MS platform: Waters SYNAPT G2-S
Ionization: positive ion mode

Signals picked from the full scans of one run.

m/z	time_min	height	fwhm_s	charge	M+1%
891.300	14.31	1.5e3	4	-	-
1167.956	14.31	1.3e3	12	2	115
241.884	14.33	2.5e3	24	-	-
1099.430	14.33	2.4e3	15	-	-
143.040	14.33	1.3e3	36	-	-
420.187	14.36	6.6e2	5	-	-
249.158	14.38	2.3e3	39	-	-
439.147	14.38	1.1e3	11	-	-
425.131	14.38	8.0e2	10	-	-
192.943	14.38	7.9e2	23	-	-
243.884	14.38	4.9e2	9	-	-
154.990	14.39	1.7e3	30	-	-
248.931	14.39	4.8e2	21	-	-
126.956	14.42	2.2e3	29	-	-
137.988	14.42	1.2e3	25	-	-
142.976	14.42	7.4e2	8	-	-
143.981	14.42	4.3e2	14	-	-
127.967	14.42	4.0e2	23	-	-
209.980	14.42	3.2e2	15	-	-
101.950	14.44	1.5e3	8	-	-
111.984	14.44	1.1e3	28	-	-
320.873	14.44	4.4e2	8	-	-
196.886	14.44	3.0e2	19	-	-
475.325	14.46	1.0e3	21	-	-
153.982	14.46	6.5e2	18	-	-
341.900	14.46	4.0e2	5	-	-
228.178	14.46	3.9e2	25	-	-
370.837	14.46	3.5e2	19	-	-
171.993	14.47	1.5e3	31	-	-
130.933	14.47	1.1e3	13	-	-
231.960	14.47	4.9e2	24	-	-
174.955	14.47	4.9e2	9	-	-
130.159	14.47	3.8e2	15	-	-
173.973	14.47	3.7e2	15	-	-
124.087	14.47	3.7e2	14	-	-
315.842	14.47	3.5e2	12	-	-
129.935	14.47	3.0e2	6	-	-
297.834	14.47	2.7e2	7	-	-
108.960	14.47	2.6e2	23	-	-
220.920	14.47	2.6e2	6	-	-
